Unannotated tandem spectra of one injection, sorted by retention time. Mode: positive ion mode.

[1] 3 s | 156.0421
72.9378:0.381
73.9387:0.036
74.0971:0.164
82.0606:0.024
90.9483:0.153
108.9586:0.032
113.9640:0.511
114.9671:0.067
115.9646:0.055
129.0275:0.022
130.0634:0.103
131.9744:0.322
133.9748:0.027
144.9843:0.024
156.0422:1.000

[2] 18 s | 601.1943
143.0194:0.070
157.0345:0.094
161.0304:0.074
175.0455:0.089
185.0302:0.069
215.0396:0.058
217.0572:0.068
223.0670:0.072
265.0770:0.098
277.0772:0.167
293.0740:0.086
295.0877:0.563
296.0903:0.060
367.1100:0.089
438.1187:0.091
439.1342:0.125
455.1094:0.112
601.1939:1.000

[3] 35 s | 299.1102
70.0658:0.070
84.0816:0.135
86.0969:0.058
108.0383:0.049
120.0813:0.081
136.0620:0.090
152.0708:0.066
152.1078:0.062
181.0974:0.053
193.1086:0.051
210.0641:0.097
211.0713:0.062
234.1130:0.063
253.1573:0.058
262.1053:0.065
266.1425:0.061
280.1179:0.097
299.1113:1.000

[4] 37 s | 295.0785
70.0659:0.041
72.0815:0.069
82.0542:0.037
84.0815:0.119
86.0972:0.033
114.0665:0.047
120.0815:0.070
123.0794:0.066
123.1381:0.043
130.0863:0.070
150.1219:0.037
196.0975:0.042
277.0734:0.043
295.0792:1.000

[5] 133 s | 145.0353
78.9978:0.024
84.9602:0.064
97.0081:0.088
117.0701:0.077
121.9665:0.032
122.0195:1.000
123.0229:0.023
145.0355:0.053

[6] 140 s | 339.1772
70.0212:0.051
84.0815:0.067
85.0402:0.137
87.0762:0.048
89.1041:0.050
141.0661:0.181
149.0163:0.056
239.1410:0.072
339.1776:1.000

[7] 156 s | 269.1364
58.0660:0.035
67.0121:0.040
79.0551:0.045
87.8616:0.042
95.0861:0.078
131.0860:0.056
145.1017:0.052
159.1169:0.047
173.0962:0.062
205.1220:0.050
209.1322:0.072
251.1288:0.059
251.1789:0.124
269.1358:1.000

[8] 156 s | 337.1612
64.0864:0.061
101.0597:0.052
138.0912:0.083
150.0171:0.053
193.8899:0.060
337.1622:1.000

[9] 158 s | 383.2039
55.0129:0.047
67.9926:0.056
105.0702:0.071
120.0550:0.066
134.0964:0.068
214.0533:0.106
342.3063:0.066
365.1700:0.088
383.2068:1.000

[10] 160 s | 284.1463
101.1147:0.063
107.0865:0.069
116.0713:0.102
138.0555:0.084
159.1176:0.078
200.2334:0.064
225.0056:0.068
227.1158:0.070
284.1457:1.000

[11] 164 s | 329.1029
86.0972:0.069
88.0252:0.053
97.0019:0.055
105.0709:0.100
116.9148:0.059
127.9121:0.069
207.7715:0.053
216.0422:0.065
311.0913:0.166
311.1649:0.070
311.1988:0.117
329.1028:1.000

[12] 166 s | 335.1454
84.0814:0.061
85.0402:0.041
119.0847:0.045
133.0647:0.069
247.0863:0.136
271.2030:0.057
285.1233:0.095
303.1340:0.056
335.1469:1.000

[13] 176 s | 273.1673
67.9505:0.032
81.0705:0.056
84.0810:0.036
93.0703:0.037
95.0860:0.047
111.0438:0.039
115.1403:0.032
122.0607:0.034
131.0855:0.045
148.0756:0.123
227.1435:0.056
227.1785:0.039
254.1991:0.035
255.1717:0.046
255.2115:0.082
273.1666:1.000

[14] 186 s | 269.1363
67.0550:0.059
79.0551:0.066
81.0704:0.058
93.0704:0.044
105.0705:0.068
111.0444:0.060
123.0806:0.052
133.1007:0.051
145.1012:0.122
161.0971:0.054
171.1166:0.051
173.0959:0.043
187.1124:0.065
209.1167:0.064
211.1492:0.049
250.1819:0.045
251.1810:0.082
269.1353:1.000

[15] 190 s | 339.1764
63.9703:0.045
75.9499:0.052
81.0700:0.051
132.8221:0.053
152.1078:0.069
156.1182:0.062
223.1322:0.067
321.1687:0.121
323.2681:0.055
339.1794:1.000

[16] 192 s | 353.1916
84.0814:0.074
100.8961:0.031
109.1016:0.039
117.8460:0.031
134.0964:0.089
137.0957:0.034
145.1013:0.039
335.1466:0.046
335.1861:0.041
353.1950:1.000

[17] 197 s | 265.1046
67.0549:0.061
69.0708:0.060
77.0746:0.050
84.0813:0.063
108.0209:0.050
119.0858:0.068
124.1540:0.056
131.0853:0.076
145.1012:0.067
180.7850:0.061
198.0899:0.061
265.1033:1.000

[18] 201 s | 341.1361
64.9134:0.023
83.0860:0.028
97.8982:0.023
126.0913:0.029
145.1008:0.031
145.8425:0.024
147.0441:0.027
148.0722:0.037
165.0739:0.037
183.0867:0.029
216.0997:0.079
297.1342:0.029
315.3519:0.027
341.1355:1.000

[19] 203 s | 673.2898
83.0862:0.021
126.0916:0.021
164.0702:0.023
180.1026:0.029
271.1441:0.025
285.1603:0.072
325.1550:0.033
343.1655:0.415
344.1731:1.000
345.1771:0.101
469.2592:0.031
673.2908:0.066

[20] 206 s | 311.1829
67.0551:0.129
69.0706:0.051
79.0547:0.054
81.0705:0.077
83.0498:0.052
93.0706:0.102
95.0861:0.086
109.0647:0.067
125.0967:0.072
131.0852:0.062
155.0855:0.061
157.1021:0.058
163.0744:0.060
178.9917:0.053
181.1016:0.061
265.1588:0.123
293.0827:0.061
311.1833:1.000

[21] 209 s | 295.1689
81.0706:0.091
95.0862:0.057
107.0493:0.072
113.0600:0.070
119.0858:0.069
151.1118:0.065
181.1011:0.063
193.1025:0.067
207.1169:0.146
209.1326:0.146
220.1254:0.098
221.1323:0.107
234.1397:0.080
249.1640:1.000
250.1700:0.113
267.1379:0.166
277.1422:0.077
295.1724:0.789

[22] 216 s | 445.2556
69.0346:0.044
69.0704:0.043
81.0707:0.060
90.0885:0.041
95.0860:0.086
99.0810:0.065
100.9985:0.050
107.0487:0.048
107.0855:0.056
109.1016:0.115
133.1012:0.068
145.1016:0.052
180.1008:0.095
352.2950:0.051
382.0047:0.050
409.2741:0.061
427.2846:0.104
445.2537:1.000

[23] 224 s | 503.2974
70.0659:0.063
72.0818:0.055
86.0973:0.077
129.1028:0.075
177.9845:0.066
220.2443:0.066
311.9679:0.061
333.1815:0.120
503.2959:1.000

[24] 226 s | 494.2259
86.0971:0.033
146.0576:0.068
147.0654:0.098
202.0840:1.000
203.0868:0.072
205.1600:0.047
313.1536:0.061
325.1515:0.112
369.1424:0.074
430.2821:0.040
494.2256:0.628

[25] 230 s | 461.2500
81.0707:0.083
84.0815:0.082
93.9681:0.049
95.0860:0.104
97.0650:0.055
107.0854:0.063
109.1011:0.092
119.9915:0.047
121.1015:0.053
131.0863:0.052
131.1170:0.047
133.1015:0.060
168.1017:0.102
251.0837:0.050
293.1858:0.082
365.3485:0.059
443.2334:0.065
461.2489:1.000

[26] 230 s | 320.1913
81.0706:0.198
93.0702:0.152
95.0863:0.149
97.0655:0.121
107.0857:0.162
109.1010:0.195
121.1019:0.157
135.1163:0.124
145.1011:0.163
147.1174:0.183
149.0962:0.149
149.1325:0.161
159.1167:0.168
194.1183:0.125
203.1422:0.125
301.1792:0.153
301.2166:0.173
320.1911:1.000

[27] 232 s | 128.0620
55.0550:0.046
69.0342:0.040
71.0499:0.048
81.0704:0.076
82.0657:0.139
85.0653:0.089
109.1013:0.039
111.0446:0.042
128.0622:1.000

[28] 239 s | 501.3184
159.1179:1.000
209.1324:0.934
445.0838:0.884

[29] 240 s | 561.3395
85.9080:0.052
140.0691:0.079
471.1887:0.059
543.3327:0.101
561.3427:1.000

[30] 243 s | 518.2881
52.9418:0.044
81.0708:0.049
111.9990:0.041
115.1202:0.041
122.0575:0.047
173.1321:0.056
174.0500:0.040
223.2725:0.045
454.2949:0.165
455.2963:0.054
518.2892:1.000

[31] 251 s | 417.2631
81.0705:0.193
93.0706:0.211
95.0861:0.314
107.0860:0.520
121.1014:0.241
135.0805:0.200
151.0758:0.202
159.1167:0.229
185.1328:0.193
241.1221:0.247
273.1481:0.264
275.1639:0.214
339.2318:0.191
353.2476:0.341
363.2321:0.540
381.2428:1.000
399.2535:0.910
417.2673:0.823

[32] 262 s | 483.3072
75.0270:0.104
78.0734:0.047
95.0861:0.083
119.0865:0.072
121.1012:0.076
133.1008:0.076
152.0797:0.062
159.1169:0.070
171.1169:0.058
203.2405:0.060
396.8268:0.062
453.6590:0.056
483.3131:1.000

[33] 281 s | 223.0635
56.9656:0.094
75.8996:0.076
81.0704:0.114
91.0577:0.105
93.0703:0.150
95.0863:0.114
107.0860:0.104
109.1016:0.102
121.1015:0.105
207.0312:0.178
223.0635:1.000

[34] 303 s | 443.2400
69.0709:0.061
81.0705:0.124
95.0865:0.068
105.0703:0.069
107.0862:0.103
109.1021:0.081
119.0858:0.063
121.1019:0.125
133.1016:0.086
135.1171:0.073
145.1014:0.074
149.0968:0.150
161.1324:0.079
173.1335:0.067
175.1484:0.059
358.6510:0.055
425.3020:0.066
443.2347:1.000

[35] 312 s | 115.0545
55.0554:0.027
55.9353:0.095
56.9658:0.086
69.0706:0.086
70.0659:0.073
71.0298:0.139
72.9378:0.660
73.9381:0.066
74.0974:0.032
74.9382:0.190
80.0351:0.058
90.9482:0.273
92.9489:0.099
108.9587:0.108
110.9590:0.037
115.0545:1.000

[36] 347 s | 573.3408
140.0679:0.065
146.0579:0.276
148.0736:0.218
179.0305:0.071
202.0837:1.000
203.0865:0.104
220.1343:0.070
272.7227:0.078
315.1675:0.576
327.1684:0.287
573.3347:0.087

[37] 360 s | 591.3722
71.0550:0.052
92.0071:0.062
206.9814:0.080
240.1565:0.065
277.0895:1.000
297.1130:0.064
535.6951:0.077
591.3741:0.459

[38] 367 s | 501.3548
81.0755:0.510
121.9583:0.661
249.0470:0.700
331.2613:1.000
473.0332:0.789

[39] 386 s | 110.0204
55.0552:0.023
67.0550:0.229
67.9356:0.036
68.9358:0.026
68.9435:0.037
69.0457:0.023
69.0705:0.029
72.9380:0.065
77.9994:0.050
81.0706:0.078
86.0070:0.068
87.0047:1.000
88.0049:0.110
90.9484:0.044
93.0452:0.028
96.0099:0.270
97.0101:0.055
105.0042:0.025

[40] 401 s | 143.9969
56.9657:0.139
62.9299:0.093
70.0134:0.079
79.0185:1.000
84.9604:0.599
88.0238:0.882
89.0218:0.026
97.0291:0.045
100.0334:0.035
102.9711:0.137
103.9560:0.064
120.9651:0.043
120.9813:0.066
121.9665:0.621
122.0195:0.161
128.0623:0.037
130.0777:0.029
134.0120:0.037

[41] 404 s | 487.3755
53.6759:0.015
54.5697:0.014
71.1209:0.015
80.9485:0.512
121.3119:0.015
129.2792:0.018
139.7807:0.018
157.4165:0.018
296.7256:0.020
487.3747:1.000

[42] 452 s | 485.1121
139.8888:0.050
143.1004:0.049
428.9041:0.059
485.1132:1.000

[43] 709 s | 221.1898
73.9037:0.055
104.9823:0.060
108.9201:0.050
117.0979:0.050
162.1026:0.117
163.0741:0.087
163.0979:0.090
163.1229:0.057
164.1065:0.056
179.1292:0.111
180.1139:0.073
204.1384:0.107
221.1891:1.000

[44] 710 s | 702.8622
57.9391:0.024
59.0625:0.027
90.9772:0.602
158.9641:0.651
213.2472:0.035
217.1332:0.030
226.9516:1.000
226.9738:0.058
355.7236:0.033
362.9258:0.138
388.1040:0.036

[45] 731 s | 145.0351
62.9298:0.030
84.9603:0.146
97.0081:0.086
102.9706:0.039
120.9809:0.023
121.9664:0.128
122.0195:1.000
145.0353:0.049

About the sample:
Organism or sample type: Rattus norvegicus
Mass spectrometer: Q Exactive
Sample: time: time point 2; method: C18 reverse phase, positive mode, Q Exactive; treatment: prebiotic diet (GOS and polydextrose); strain: Sprague Dawley; extract: methanol-water methanol-water (1:1); latitude and longitude as deposited: 42.06 N, 87.67 W; material: feces
Dataset: ONR Primary - Stool and Plasma
